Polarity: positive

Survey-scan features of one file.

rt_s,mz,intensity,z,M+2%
20,494.813,8.1e4,-,-
20,190.913,7.5e4,-,-
20,442.798,7.0e4,-,-
20,526.760,6.3e4,-,-
20,258.900,5.1e4,-,-
20,336.845,4.2e4,-,-
20,410.849,4.1e4,-,-
20,358.836,3.9e4,-,-
20,276.872,3.8e4,-,-
20,292.846,3.6e4,-,-
20,478.836,3.1e4,-,-
20,578.775,2.6e4,-,-
20,151.952,3.6e4,-,-
21,291.978,2.2e5,-,-
21,212.853,4.9e4,-,-
21,296.069,4.3e6,1,9
21,280.095,8.0e5,1,-
21,553.171,1.6e5,-,-
21,296.379,1.2e5,-,-
21,236.992,8.8e4,-,-
21,175.119,4.5e4,-,-
21,203.054,3.1e5,-,-
21,137.071,1.2e5,-,-
21,254.021,8.0e4,-,-
21,221.020,5.4e4,-,-
21,537.197,4.3e4,-,-
21,238.046,3.6e4,-,-
21,295.151,2.5e4,-,-
22,184.074,1.2e6,1,1
22,104.107,8.1e5,1,-
22,258.275,6.2e5,1,-
22,515.215,2.7e5,1,-
22,258.403,2.4e5,-,-
22,441.176,1.1e5,1,-
22,416.074,3.0e4,1,8
22,220.081,2.6e4,-,-
22,124.999,2.4e4,-,-
22,162.114,4.0e6,1,1
22,309.132,2.3e5,-,-
22,291.122,1.3e5,-,-
22,273.109,9.6e4,-,-
22,378.116,7.6e4,1,-
22,130.050,6.7e4,1,-
22,216.086,3.8e4,-,-
22,225.087,2.7e4,-,-
22,258.113,4.4e6,1,3
22,284.081,6.9e5,1,3
22,292.104,3.5e5,1,-
22,380.096,8.0e4,-,-
22,264.111,7.8e4,-,-
22,381.082,7.5e4,-,-
22,342.141,7.3e4,1,-
22,98.985,7.2e4,-,-
22,322.035,6.8e4,1,11
22,306.063,5.1e4,1,-
22,365.107,4.8e4,-,-
22,364.123,4.1e4,-,-
22,489.117,3.4e4,1,-
22,248.059,3.4e4,-,-
22,246.097,3.1e4,-,-
22,118.086,8.7e5,1,-
22,310.118,9.8e4,-,-
22,322.039,5.9e4,1,13
22,129.065,5.3e4,-,-
22,290.076,4.0e4,2,-
23,132.078,2.0e6,1,-
23,543.134,1.9e5,1,8
23,90.055,1.1e5,1,-
23,527.159,1.0e5,1,3
23,274.093,4.4e4,-,-
23,138.055,3.8e4,1,-
23,262.093,3.4e4,-,-
23,132.345,2.5e4,-,-
23,114.065,2.4e4,-,-
23,705.189,7.6e4,1,10
23,689.215,4.5e4,1,6
23,144.104,2.0e6,1,-
23,230.097,6.0e4,1,-
23,248.113,3.9e4,-,-
23,186.108,3.2e4,-,-
23,371.059,2.4e4,1,14
24,341.103,9.2e4,-,-
24,348.072,7.8e4,1,-
24,188.127,6.3e4,1,-
24,160.134,5.4e4,-,-
24,247.044,4.9e4,-,-
24,238.039,3.5e4,-,-
24,192.159,5.1e4,-,-
24,166.086,2.6e4,-,-
24,158.027,2.5e4,-,-
24,414.974,3.3e4,-,-
25,204.123,3.9e5,1,-
25,316.995,6.3e4,-,-
25,497.060,3.6e4,-,-
25,262.130,1.6e5,1,-
26,296.068,1.0e5,1,-
26,200.045,6.6e4,2,-
26,177.957,7.9e4,-,-
28,353.041,5.7e4,1,2
31,265.023,5.0e4,-,-
